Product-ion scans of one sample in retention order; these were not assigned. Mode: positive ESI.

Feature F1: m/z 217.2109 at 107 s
[144.0870,16%]
[145.0853,82%]
[175.0649,79%]
[175.9348,63%]
[181.0012,100%]
[184.9306,37%]
[188.0692,65%]
[190.0417,90%]
[201.1157,65%]
[215.0577,21%]

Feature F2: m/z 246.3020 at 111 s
[115.9409,50%]
[140.9090,66%]
[155.0007,92%]
[162.1160,96%]
[165.9359,54%]
[186.0201,66%]
[186.9548,100%]
[189.0145,70%]
[193.2176,86%]
[210.9399,64%]
[244.2593,78%]

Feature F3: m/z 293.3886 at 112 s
[115.0534,75%]
[120.0844,69%]
[123.0474,75%]
[125.0516,55%]
[139.0368,89%]
[140.1046,48%]
[141.1287,53%]
[160.1284,100%]
[161.1384,55%]
[166.0819,47%]
[168.9172,57%]
[206.9992,48%]
[235.0921,59%]
[274.2109,44%]

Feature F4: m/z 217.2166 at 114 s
[95.0864,75%]
[99.0441,70%]
[125.0962,42%]
[143.0000,47%]
[144.0789,100%]
[153.0943,46%]
[174.9873,47%]
[183.0993,51%]
[192.9965,58%]
[196.1383,54%]
[198.9602,50%]
[199.0500,59%]
[203.0194,45%]
[215.1950,47%]

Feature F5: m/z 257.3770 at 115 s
[123.1145,75%]
[135.0106,90%]
[135.1192,73%]
[159.1152,71%]
[163.1437,63%]
[167.1531,91%]
[195.1253,100%]
[195.2087,63%]
[202.0906,98%]
[217.1023,75%]
[221.0221,70%]
[234.9794,63%]
[239.1429,66%]
[239.9035,73%]

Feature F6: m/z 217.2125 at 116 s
[125.9120,23%]
[144.0724,100%]
[146.0858,82%]
[146.1171,89%]
[147.8129,39%]
[174.1552,95%]
[174.9913,100%]
[184.1063,84%]
[186.8052,14%]

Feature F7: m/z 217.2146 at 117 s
[109.0657,91%]
[144.1037,68%]
[166.9884,100%]
[183.1020,83%]
[215.0460,85%]

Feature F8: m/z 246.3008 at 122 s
[144.0774,59%]
[169.0465,82%]
[180.1882,70%]
[193.7738,36%]
[194.2228,55%]
[211.0410,86%]
[222.9429,100%]

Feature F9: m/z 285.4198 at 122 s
[105.0696,73%]
[112.9946,92%]
[130.9970,66%]
[147.1121,73%]
[164.0292,90%]
[223.0903,76%]
[225.0334,71%]
[225.2186,69%]
[243.0571,71%]
[246.9846,76%]
[247.0972,73%]
[265.2927,100%]
[283.1737,90%]
[283.2263,90%]

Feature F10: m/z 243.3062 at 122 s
[150.0126,55%]
[169.0232,89%]
[183.1033,96%]
[185.9196,83%]
[203.0362,94%]
[204.9289,62%]
[209.8690,47%]
[213.0112,40%]
[235.0585,70%]
[241.1005,100%]
[241.2210,70%]

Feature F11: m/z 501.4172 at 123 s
[110.0696,85%]
[127.0397,74%]
[202.8945,61%]
[209.1173,85%]
[250.9594,54%]
[289.9632,76%]
[299.1458,54%]
[320.3542,87%]
[323.2284,100%]
[346.9355,50%]
[381.1710,61%]
[413.1942,67%]
[452.0846,78%]
[462.1799,63%]

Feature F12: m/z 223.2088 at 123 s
[113.9611,61%]
[141.9531,75%]
[143.0641,90%]
[164.9198,64%]
[168.0623,64%]
[170.0548,49%]
[182.0847,100%]
[182.9740,51%]
[195.1529,75%]
[203.0249,73%]
[219.1091,66%]
[221.0403,83%]
[221.0722,78%]
[221.1432,76%]

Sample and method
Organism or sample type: Homo sapiens
Acquired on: maXis
Study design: Skin swabs from many body sites of two healthy volunteers were analysed by LC-MS/MS to map the molecular composition of the skin surface in 3D. Beauty products used by the subjects and blanks are also included.
Material: skin swab
Method: electrospray ionization (positive), C18 reverse phase, maXis Impact
Extract: ethanol-water (1:1)
Clinical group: healthy
Project: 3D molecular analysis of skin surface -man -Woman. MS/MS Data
